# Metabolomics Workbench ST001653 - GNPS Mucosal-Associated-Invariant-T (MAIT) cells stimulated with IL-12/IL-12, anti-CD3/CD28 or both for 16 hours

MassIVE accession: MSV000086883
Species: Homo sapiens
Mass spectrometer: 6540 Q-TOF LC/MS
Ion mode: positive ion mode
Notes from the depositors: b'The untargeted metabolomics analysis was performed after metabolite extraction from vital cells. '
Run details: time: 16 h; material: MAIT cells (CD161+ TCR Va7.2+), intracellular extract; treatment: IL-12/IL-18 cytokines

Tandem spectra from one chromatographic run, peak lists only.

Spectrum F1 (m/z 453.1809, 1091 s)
69.0317 (72), 82.9428 (23), 90.9764 (68), 95.0486 (55), 107.9672 (74), 123.0410 (20), 139.0340 (65), 155.1427 (69), 202.9770 (105), 235.1295 (60), 235.1493 (20), 239.1221 (56), 258.1178 (21), 268.1302 (35), 270.2776 (85), 283.9391 (39), 303.1601 (61), 308.8416 (20), 309.1766 (41), 319.1097 (71), 336.2801 (42), 338.2384 (51), 353.1600 (64), 387.2132 (70), 397.1588 (23), 406.3294 (20), 410.2132 (107), 453.1872 (999)

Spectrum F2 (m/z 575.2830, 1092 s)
157.0860 (21), 219.9209 (6), 269.1507 (10), 304.8919 (57), 304.9536 (6), 309.3130 (9), 312.8257 (39), 314.0056 (13), 334.0939 (9), 334.3623 (6), 371.1592 (51), 371.2434 (5), 390.2331 (17), 403.2343 (18), 455.3341 (41), 455.4688 (7), 479.2274 (29), 481.7898 (33), 495.3207 (20), 506.8167 (33), 549.9280 (13), 560.4342 (20), 575.2825 (999)

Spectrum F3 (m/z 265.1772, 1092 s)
84.9573 (376), 85.9975 (620), 90.9734 (140), 91.0548 (999), 91.1093 (62), 98.9829 (525), 99.0030 (83), 109.1028 (165), 138.0097 (384), 180.1433 (211), 196.0607 (332), 199.9455 (77), 250.1085 (339)

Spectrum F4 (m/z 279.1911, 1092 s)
71.0854 (814), 80.9474 (999), 80.9778 (48), 81.0302 (346), 88.1059 (57), 121.0622 (338), 136.0692 (371), 136.1016 (48), 143.9503 (942), 149.0206 (657), 167.1325 (73), 181.8874 (374), 201.0413 (182), 212.1177 (605), 212.1482 (70), 261.1125 (337), 262.1197 (74)

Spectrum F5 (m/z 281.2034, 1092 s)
80.9495 (961), 87.0413 (362), 104.9358 (140), 115.9234 (76), 172.1995 (999), 198.9406 (482), 215.1223 (455)

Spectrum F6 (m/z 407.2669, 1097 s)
60.0802 (99), 90.9762 (299), 135.0022 (41), 136.0514 (150), 235.1307 (71), 239.0193 (155), 249.0348 (166), 263.0441 (42), 302.8438 (71), 320.1502 (288), 335.2542 (125), 343.2208 (186), 345.2184 (56), 375.2484 (999), 377.2377 (136), 378.2352 (73), 391.2023 (148), 392.2077 (191)

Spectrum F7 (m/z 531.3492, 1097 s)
90.9755 (152), 111.0077 (54), 123.0143 (79), 123.9546 (21), 128.9550 (181), 229.1600 (146), 233.1193 (95), 234.1195 (81), 276.1244 (55), 331.1125 (85), 333.2043 (40), 358.8923 (116), 359.2196 (59), 394.8546 (44), 417.2655 (60), 425.0486 (58), 443.2374 (44), 465.2307 (34), 466.2685 (36), 468.2142 (81), 484.1537 (133), 485.1617 (169), 498.2271 (135), 531.3499 (999)

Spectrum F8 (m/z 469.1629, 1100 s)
71.0843 (433), 91.1190 (160), 115.0751 (274), 117.0898 (421), 136.0593 (999), 197.9730 (708), 237.1125 (247), 237.1441 (60), 249.0698 (597), 249.0997 (94), 277.9889 (58), 279.1336 (373), 279.1677 (63), 283.8380 (341), 299.0717 (216), 301.1475 (67), 308.1919 (459), 309.8910 (226), 311.1140 (661), 337.1957 (478), 356.1373 (95), 357.7298 (121), 378.0933 (491), 378.1326 (84), 395.2226 (318), 403.2411 (425), 411.2477 (331), 412.2482 (532)

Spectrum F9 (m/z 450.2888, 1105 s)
80.9462 (27), 85.9963 (29), 128.9518 (48), 136.8279 (19), 209.1977 (68), 262.7522 (13), 267.9252 (46), 271.1251 (15), 278.1445 (42), 295.2429 (29), 315.8818 (51), 315.9812 (22), 317.1314 (59), 334.1111 (23), 337.1638 (22), 338.0356 (32), 377.4496 (13), 392.1326 (33), 393.2193 (56), 401.7296 (96), 403.4459 (11), 406.2246 (53), 420.4196 (11), 421.3184 (30), 432.2423 (44), 450.2895 (999)

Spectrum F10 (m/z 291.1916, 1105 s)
90.9734 (354), 126.1232 (178), 160.1287 (483), 160.1545 (79), 164.9189 (652), 189.8067 (87), 191.1058 (427), 207.0552 (999), 207.0834 (194), 213.0668 (143), 219.2687 (160), 245.1417 (744), 259.1260 (432)

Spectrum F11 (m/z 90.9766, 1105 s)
62.0220 (642), 72.8572 (85), 79.0439 (244), 86.4922 (999)

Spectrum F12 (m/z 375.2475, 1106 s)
71.0466 (528), 80.9448 (96), 85.9986 (471), 99.0785 (999), 99.1185 (80), 137.0960 (423), 186.2178 (457), 218.0914 (131), 220.0885 (526), 231.1297 (495), 231.8960 (500), 240.8799 (111), 259.1620 (197), 270.2764 (141), 271.2775 (593), 283.7612 (104), 293.1880 (574), 303.3124 (80), 317.1584 (378), 319.1880 (187), 326.1693 (466), 328.6866 (85), 343.2215 (594), 343.9716 (120), 344.2267 (676), 344.2749 (80), 345.3021 (96), 375.2507 (459)

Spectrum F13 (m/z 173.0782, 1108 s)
98.9612 (481), 98.9868 (66), 99.0004 (41), 104.0497 (354), 133.9284 (297), 146.0844 (999), 146.1288 (47), 159.1220 (68)

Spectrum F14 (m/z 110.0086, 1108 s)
64.9979 (999), 69.0429 (627), 69.0852 (42), 75.9606 (102)

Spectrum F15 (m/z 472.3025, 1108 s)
64.9767 (145), 96.9208 (189), 199.1359 (73), 200.9532 (86), 205.0817 (100), 277.8946 (71), 278.0429 (67), 278.8900 (36), 280.8897 (177), 283.0892 (50), 325.1772 (61), 329.3139 (37), 332.8400 (43), 339.1519 (280), 341.9230 (31), 343.2245 (96), 350.8929 (73), 360.7502 (94), 360.7800 (28), 382.8598 (44), 408.2248 (48), 410.2955 (77), 427.8299 (45), 431.2343 (90), 443.2419 (78), 454.2910 (30), 455.2342 (47), 472.3011 (999)

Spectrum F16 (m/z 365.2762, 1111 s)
89.9738 (68), 126.0514 (241), 142.9379 (137), 172.0941 (154), 184.1680 (159), 185.0384 (113), 221.0734 (67), 240.2291 (999), 247.0719 (57), 249.1145 (48), 251.1604 (148), 262.2145 (694), 270.2822 (81), 277.0906 (53), 286.0959 (57), 294.0382 (40), 300.1901 (171), 306.1765 (109), 307.2744 (93), 321.1163 (54), 325.1942 (79), 336.1539 (393), 349.2506 (150), 350.1334 (322), 359.4163 (42)

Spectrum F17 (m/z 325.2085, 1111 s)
60.0795 (653), 80.0213 (391), 80.0470 (55), 82.9432 (628), 86.0975 (537), 87.0705 (156), 95.0481 (329), 95.0863 (64), 98.9833 (773), 123.0394 (271), 137.0534 (646), 137.1516 (54), 154.9692 (292), 196.1215 (367), 197.0364 (999), 197.0745 (90), 197.1175 (62), 197.2330 (72), 223.2795 (110), 229.1197 (222), 238.1447 (323), 251.1214 (657), 253.1039 (172), 273.8275 (160), 292.2255 (426), 295.1496 (584)

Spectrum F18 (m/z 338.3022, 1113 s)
82.9450 (289), 90.9736 (47), 123.0404 (287), 123.0617 (63), 123.0961 (24), 127.1155 (87), 137.0578 (228), 141.0907 (222), 143.0326 (500), 148.9989 (252), 149.0229 (45), 183.0962 (107), 206.0733 (47), 227.0903 (139), 259.2003 (153), 265.8503 (65), 268.8557 (212), 322.2759 (142), 322.3083 (34), 324.1139 (290), 326.2179 (63), 338.3024 (999)

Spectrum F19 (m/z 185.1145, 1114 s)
69.0682 (135), 75.0578 (148), 86.0575 (153), 98.9605 (605), 99.9679 (352), 100.9552 (204), 101.9657 (161), 126.9631 (65), 130.1576 (999), 131.1621 (259), 132.1019 (227)

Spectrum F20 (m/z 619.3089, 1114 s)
181.0817 (16), 197.0755 (31), 226.9490 (22), 264.0494 (13), 267.0157 (26), 279.0585 (11), 279.8894 (30), 301.0873 (24), 338.1970 (18), 343.1828 (39), 356.6685 (16), 358.8347 (43), 369.1306 (55), 418.8597 (37), 462.8883 (24), 500.3513 (41), 514.8118 (10), 517.7901 (37), 518.8992 (42), 551.1034 (12), 551.3156 (17), 552.2330 (29), 554.0814 (10), 565.2373 (27), 574.3843 (15), 619.3088 (999)

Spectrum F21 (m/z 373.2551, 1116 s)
83.0852 (50), 90.9764 (215), 91.0022 (18), 107.9638 (78), 176.9197 (47), 194.1120 (34), 217.0895 (15), 235.8761 (48), 242.8848 (32), 243.1291 (102), 245.1266 (60), 270.2817 (47), 279.1220 (60), 280.8334 (63), 285.1765 (78), 297.1014 (9), 306.1250 (37), 309.1421 (29), 315.1160 (15), 327.1750 (57), 333.2042 (12), 334.0887 (42), 338.3361 (29), 343.2207 (119), 344.2246 (89), 358.4313 (21), 373.2537 (999)

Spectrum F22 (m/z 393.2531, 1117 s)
80.9468 (436), 85.9977 (433), 129.9904 (351), 134.0680 (161), 158.1639 (161), 164.0862 (50), 239.0869 (67), 255.8458 (72), 261.0429 (72), 263.1262 (757), 263.1776 (53), 276.0533 (66), 280.2310 (99), 282.9117 (92), 290.2445 (82), 303.8975 (80), 310.2050 (68), 317.1359 (142), 321.1661 (73), 321.1987 (314), 325.8158 (86), 334.2403 (47), 345.9294 (71), 361.0988 (206), 361.2339 (999), 361.2896 (62), 362.2349 (311), 362.9287 (78)

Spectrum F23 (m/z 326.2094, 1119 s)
60.0823 (249), 75.0267 (396), 77.0373 (293), 80.0233 (571), 85.0844 (580), 134.0175 (390), 153.0713 (213), 159.0809 (95), 175.0107 (173), 211.0924 (696), 215.0235 (267), 228.0935 (326), 240.0534 (53), 294.1714 (312), 310.3092 (999), 310.3822 (46), 321.6602 (173)

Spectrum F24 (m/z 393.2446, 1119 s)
83.0488 (305), 83.0709 (42), 83.1140 (69), 111.1361 (50), 113.0581 (223), 162.0587 (235), 168.0645 (133), 208.1382 (311), 223.0773 (251), 240.1901 (48), 240.2511 (85), 247.1297 (165), 251.7920 (42), 257.0431 (177), 259.9424 (153), 277.1750 (199), 290.3402 (58), 291.1140 (233), 319.1831 (122), 326.2039 (152), 347.1761 (386), 358.3197 (73), 361.2328 (999), 362.1517 (264), 362.2363 (121), 375.2180 (280), 377.3615 (130), 385.0536 (80)

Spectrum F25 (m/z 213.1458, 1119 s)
61.0393 (735), 74.9754 (53), 82.0554 (309), 84.9576 (999), 84.9983 (49), 130.9418 (723), 137.0918 (200), 156.1802 (240), 158.9294 (484), 175.1837 (41), 195.1755 (162)

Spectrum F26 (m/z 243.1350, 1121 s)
81.0692 (999), 81.1025 (45), 130.8873 (451), 137.9604 (158), 185.0772 (369), 202.2170 (603), 208.1261 (118), 208.8214 (155), 226.1197 (639), 228.8866 (125)

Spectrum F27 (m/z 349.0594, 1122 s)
71.0852 (223), 90.9738 (166), 114.0929 (999), 114.1315 (84), 155.0184 (174), 253.0976 (246), 317.2069 (67), 320.2907 (258), 333.1612 (152)

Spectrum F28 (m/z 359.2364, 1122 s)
81.0313 (251), 81.0680 (16), 82.9436 (163), 90.9758 (366), 151.1126 (204), 185.0545 (81), 186.9137 (34), 213.0220 (57), 215.0868 (68), 235.1346 (94), 247.2855 (57), 297.1793 (62), 301.1367 (47), 303.1899 (67), 317.1674 (70), 324.3625 (385), 327.2006 (39), 343.2204 (221), 344.2247 (152), 359.2402 (999)

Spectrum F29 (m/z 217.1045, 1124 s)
90.9765 (267), 102.0897 (400), 142.1559 (479), 143.0681 (314), 205.1073 (758), 205.1404 (103), 214.8260 (999)

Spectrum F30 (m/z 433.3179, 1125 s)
80.9453 (122), 90.9763 (82), 117.0314 (17), 135.9297 (25), 155.0716 (18), 155.9938 (43), 197.1279 (22), 223.1304 (142), 231.0919 (23), 246.8917 (70), 250.8556 (111), 251.1572 (22), 259.1608 (44), 266.1160 (21), 279.1551 (64), 307.1813 (17), 309.1671 (102), 319.1852 (20), 323.1423 (105), 324.6735 (30), 344.7899 (28), 361.2304 (62), 367.1725 (51), 378.2025 (56), 388.2794 (39), 404.2855 (32), 415.2964 (47), 433.3185 (999)

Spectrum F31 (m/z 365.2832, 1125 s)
109.0258 (181), 135.1162 (747), 141.0526 (154), 181.0804 (248), 184.8869 (172), 203.0542 (406), 203.0960 (43), 206.0833 (135), 221.1502 (430), 222.9899 (135), 240.2376 (999), 259.2014 (191), 262.2101 (494), 280.8618 (74), 284.2593 (137), 291.1940 (72), 295.1580 (134), 307.2731 (499), 307.2930 (328), 308.2759 (847), 308.3471 (51), 336.1856 (186), 365.2785 (447)

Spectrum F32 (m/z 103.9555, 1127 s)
62.9807 (203), 77.0364 (999), 77.0550 (125), 77.0745 (46)

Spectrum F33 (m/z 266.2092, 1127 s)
80.9470 (999), 83.0842 (598), 85.9987 (352), 90.9775 (186), 117.9553 (55), 121.0644 (577), 135.0773 (298), 135.0998 (99), 157.8886 (390), 157.9277 (47), 170.9920 (130), 206.1309 (247), 211.0879 (451), 220.2130 (312), 222.2199 (519), 224.8416 (111), 224.8625 (42)

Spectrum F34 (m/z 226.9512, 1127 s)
81.0693 (180), 90.9758 (999), 95.0837 (86), 113.0949 (190), 120.0780 (195), 186.0888 (135), 199.0036 (131)

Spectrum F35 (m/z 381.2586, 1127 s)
68.0183 (83), 90.9747 (654), 91.0031 (44), 120.9853 (307), 121.0058 (55), 173.0718 (73), 188.1186 (146), 207.0995 (162), 208.0784 (171), 208.1283 (235), 221.2275 (355), 245.0727 (114), 246.8534 (88), 265.1714 (74), 278.2040 (128), 292.0966 (133), 293.1855 (326), 295.1508 (189), 307.1446 (358), 323.1788 (133), 323.2408 (301), 325.1281 (81), 325.2471 (331), 325.2844 (60), 329.0900 (150), 335.1834 (254), 351.2128 (129), 381.2587 (999)

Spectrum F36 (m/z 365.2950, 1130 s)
72.9097 (175), 79.0544 (209), 90.9735 (106), 90.9865 (46), 113.0586 (532), 126.0509 (999), 126.0840 (65), 162.9936 (485), 167.1679 (192), 226.9262 (306), 233.0622 (207), 240.2287 (111), 249.1436 (146), 249.1805 (378), 251.1591 (594), 262.2107 (328), 263.2169 (331), 277.0947 (253), 307.2707 (570), 308.2740 (52), 322.0993 (180), 322.1348 (109), 324.1247 (73), 347.3098 (94)

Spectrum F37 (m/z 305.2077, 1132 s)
69.0329 (308), 83.0869 (145), 90.9754 (247), 118.0310 (44), 183.0664 (86), 193.0430 (211), 215.0403 (118), 249.1282 (110), 251.8909 (51), 275.1427 (197), 275.1873 (19), 305.2094 (999)

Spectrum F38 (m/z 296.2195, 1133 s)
74.0956 (513), 90.9758 (262), 102.0892 (336), 109.0639 (185), 124.0493 (346), 140.9135 (73), 186.9352 (118), 187.2262 (340), 249.1616 (118), 253.0701 (404), 265.1755 (50), 281.0505 (307), 281.0727 (406), 281.1297 (29), 285.1399 (108), 285.9286 (122), 296.2181 (999)

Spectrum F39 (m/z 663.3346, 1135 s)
129.9656 (19), 160.0350 (48), 190.9226 (43), 197.9706 (17), 237.1468 (16), 338.8465 (18), 347.8232 (12), 392.8293 (22), 392.8758 (18), 393.3023 (41), 393.8716 (41), 401.9229 (11), 413.2641 (28), 422.1533 (33), 430.8568 (34), 444.1221 (20), 449.2397 (30), 464.2800 (10), 492.2824 (40), 510.4122 (13), 528.2029 (12), 558.7612 (28), 580.0209 (11), 603.2283 (11), 605.8356 (28), 661.1298 (12), 661.2079 (68), 663.3340 (999)

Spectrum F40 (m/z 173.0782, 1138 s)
81.2969 (90), 95.3008 (120), 107.5874 (47), 146.0824 (999), 147.0936 (716), 158.2844 (287), 161.6004 (176)

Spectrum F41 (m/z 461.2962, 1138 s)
80.0229 (147), 80.9469 (199), 126.0493 (256), 127.0560 (109), 146.9119 (246), 189.8956 (142), 290.2418 (611), 290.8731 (43), 291.2470 (42), 292.8945 (65), 293.0867 (48), 311.9927 (47), 315.2309 (146), 321.1260 (160), 327.1184 (84), 335.2612 (76), 335.3026 (239), 337.1810 (48), 337.8307 (146), 387.2473 (171), 389.1855 (60), 393.3049 (999), 393.7052 (53), 394.3113 (654), 412.2935 (146), 431.2314 (42)

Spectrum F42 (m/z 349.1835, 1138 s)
80.9471 (71), 90.9764 (171), 91.0163 (13), 128.0797 (111), 128.1149 (7), 149.0947 (44), 183.0605 (10), 203.1045 (121), 211.9131 (62), 217.1932 (91), 247.1308 (44), 255.1735 (49), 289.7583 (11), 294.1302 (41), 311.1212 (39), 349.1791 (999)

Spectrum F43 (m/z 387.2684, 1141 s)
127.0019 (84), 149.0184 (425), 149.0561 (573), 177.9124 (298), 184.8893 (566), 184.9586 (90), 188.1031 (293), 201.0717 (461), 201.1337 (41), 224.7538 (68), 245.1440 (329), 272.2417 (268), 277.0963 (109), 316.2538 (29), 342.7872 (140), 343.1594 (42), 357.1963 (728), 357.2670 (40), 358.2043 (360), 358.2589 (50), 369.2361 (262), 372.3405 (184), 387.2730 (999)

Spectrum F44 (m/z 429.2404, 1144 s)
90.9757 (966), 91.0862 (45), 91.9218 (51), 125.0568 (397), 125.0814 (57), 145.9025 (259), 148.0892 (130), 158.9633 (999), 159.0020 (85), 202.8677 (232), 222.9875 (157), 226.9509 (142), 282.2749 (175), 283.2604 (303), 285.1812 (56), 342.1491 (317), 343.2251 (49), 347.0934 (77), 355.2209 (220), 360.2961 (189), 413.0692 (70), 429.2428 (393)

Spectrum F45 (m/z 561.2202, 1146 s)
90.9736 (34), 104.1053 (34), 127.0753 (456), 220.9332 (71), 264.2609 (24), 271.9642 (24), 288.9191 (68), 289.7254 (26), 289.9225 (45), 292.8468 (79), 315.1183 (58), 350.8941 (51), 389.1461 (57), 390.2460 (36), 417.2030 (55), 431.2373 (19), 435.1501 (26), 459.0211 (66), 460.1841 (25), 475.1767 (34), 514.2829 (33), 517.2231 (44), 519.3237 (30), 527.2598 (86), 527.3338 (47), 545.3089 (38), 545.3426 (49), 561.2178 (999)

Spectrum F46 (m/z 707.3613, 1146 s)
94.0762 (50), 133.0849 (165), 133.1167 (15), 237.2521 (11), 272.8447 (11), 273.9472 (83), 312.0972 (40), 316.1550 (11), 349.2717 (30), 394.3057 (88), 435.8362 (42), 436.8676 (37), 437.3322 (26), 437.3722 (18), 448.8995 (24), 450.3492 (12), 535.7769 (12), 555.6479 (21), 565.2917 (69), 571.3919 (57), 572.8256 (34), 573.1620 (66), 596.2426 (22), 620.9616 (16), 639.3941 (42), 662.4940 (34), 683.0823 (13), 707.3627 (999)

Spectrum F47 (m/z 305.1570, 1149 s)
87.0416 (44), 88.0243 (6), 91.0543 (30), 91.1060 (17), 96.9213 (44), 96.9517 (5), 101.0579 (17), 141.9768 (54), 164.0980 (94), 164.1332 (7), 168.2137 (17), 200.0800 (20), 244.2314 (61), 271.1338 (55), 305.1583 (999)

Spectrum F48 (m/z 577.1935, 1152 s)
80.9457 (201), 82.0718 (668), 82.0895 (109), 87.0420 (233), 122.0291 (84), 173.0977 (244), 195.1249 (84), 200.1684 (227), 220.9299 (84), 231.1342 (125), 231.1491 (63), 253.1001 (146), 265.1640 (301), 286.9064 (151), 288.9215 (196), 289.8182 (124), 303.1497 (356), 304.9172 (175), 342.7686 (209), 355.1462 (95), 373.9305 (92), 413.2698 (257), 457.7439 (78), 487.1356 (187), 497.0440 (374), 517.2476 (96), 554.9697 (486), 577.1944 (999)

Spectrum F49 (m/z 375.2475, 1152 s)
88.9973 (201), 123.0784 (125), 129.8880 (23), 139.9505 (11), 183.0965 (145), 183.1225 (40), 237.0062 (257), 237.0697 (13), 241.2066 (36), 243.0421 (111), 244.1674 (92), 250.1727 (210), 250.2057 (40), 289.1344 (230), 301.1745 (174), 313.9769 (35), 317.2002 (128), 329.2396 (102), 329.7711 (37), 336.2097 (17), 343.2208 (135), 344.9970 (26), 375.2505 (999)

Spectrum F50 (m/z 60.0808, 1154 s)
60.0820 (999), 60.1149 (28)

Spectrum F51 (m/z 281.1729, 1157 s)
60.0803 (73), 83.1191 (30), 96.0358 (130), 119.0874 (183), 137.0623 (192), 139.0352 (390), 143.1261 (199), 143.1520 (33), 182.1634 (61), 184.1623 (193), 214.9201 (406), 214.9674 (29), 224.1461 (130), 239.1525 (139), 251.2899 (79), 259.0856 (136), 281.1693 (999)
